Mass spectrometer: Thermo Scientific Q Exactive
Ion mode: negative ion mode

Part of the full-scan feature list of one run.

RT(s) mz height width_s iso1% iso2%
423 357.077 1.3e5 17 - -
423 135.045 1.2e5 5 - -
423 417.098 4.5e4 17 - -
424 145.117 2.8e5 2 - -
424 159.030 2.1e5 9 - -
424 165.040 1.4e5 25 - -
424 105.019 5.6e4 6 - -
425 143.035 5.8e4 46 - -
425 187.097 1.4e5 23 14 -
425 145.041 4.3e4 13 - -
426 141.071 3.4e5 10 - -
426 116.007 1.4e5 12 - -
426 395.116 1.0e5 17 - -
426 160.935 5.3e4 61 - -
426 420.072 4.6e4 25 - -
427 173.082 7.6e4 44 - -
427 211.097 4.6e4 27 - -
427 137.024 1.5e5 141 - -
427 203.020 5.7e4 19 - -
427 362.103 5.7e4 6 - -
428 314.116 1.7e5 12 - -
428 348.087 1.1e5 11 - -
428 280.028 7.3e4 16 - -
428 140.963 2.8e5 5 - -
428 228.068 1.1e5 18 - -
428 191.020 6.7e4 46 - -
428 135.030 5.7e4 28 - -
428 482.167 4.6e4 13 - -
429 101.072 1.9e5 18 - -
429 112.999 6.0e4 93 - -
429 325.184 5.0e4 48 - -
430 398.090 1.4e5 16 - -
430 125.036 1.4e5 17 - -
430 503.146 7.6e4 15 - -
430 107.025 6.9e4 15 - -
430 291.131 4.2e5 10 11 -
430 145.006 3.6e5 8 6 -
430 146.059 3.4e5 17 - -
430 335.095 3.1e5 19 - -
430 649.215 8.4e4 11 - -
430 566.141 6.5e4 12 - -
430 115.921 4.5e4 22 - -
431 481.164 3.3e5 11 - -
431 105.019 5.1e4 5 - -
431 243.039 4.9e4 18 - -
431 159.066 1.5e5 45 - -
431 329.087 4.9e4 13 - -
431 265.021 4.2e4 26 - -
432 145.118 3.7e5 10 - -
433 119.077 2.4e5 6 - -
433 126.020 4.2e4 9 - -
434 145.005 1.9e5 3 - -
434 143.046 7.0e4 17 - -
434 157.062 5.4e4 31 - -
434 136.863 4.3e4 8 - -
434 224.023 1.3e5 8 - -
434 104.069 8.3e4 9 - -
434 106.025 6.7e4 18 - -
434 97.041 6.3e4 25 - -
434 130.051 6.1e4 58 - -
435 250.104 4.9e4 14 - -
435 152.986 6.3e4 8 - -
437 272.086 3.5e5 15 - -
437 145.051 1.9e5 52 - -
438 294.068 1.0e5 15 - -
438 440.137 5.1e4 14 - -
438 201.077 4.8e4 52 - -
438 186.038 3.8e5 23 - -
438 135.045 1.1e5 21 - -
438 166.036 6.7e4 18 - -
439 140.963 2.4e5 2 - -
439 72.009 2.3e5 36 - -
440 316.050 4.7e4 15 - -
440 252.021 1.0e5 35 - -
440 354.089 4.3e4 15 - -
441 104.001 7.7e4 15 - -
441 131.046 7.6e4 16 - -
441 227.937 4.9e4 8 - -
441 166.996 4.6e4 8 - -
441 268.041 5.6e4 19 - -
442 105.955 7.4e4 41 - -
442 104.070 7.2e4 5 - -
443 141.071 2.3e5 4 - -
443 119.077 2.1e5 4 - -
443 140.962 1.0e5 3 - -
443 231.060 1.0e5 17 - -
443 106.025 6.6e4 5 - -
443 94.030 2.3e5 11 - -
443 200.023 7.0e4 67 - -
443 144.028 6.2e4 22 - -
444 251.071 2.2e5 9 - -
444 182.009 2.8e5 7 - -
445 140.963 2.3e5 18 - -
445 118.993 2.3e5 20 - -
445 104.070 4.2e4 10 - -
446 126.905 3.4e5 67 - -
446 208.020 1.1e5 20 - -
447 231.981 6.4e4 23 - -
447 188.018 5.5e4 25 - -
449 118.994 1.5e5 6 - -
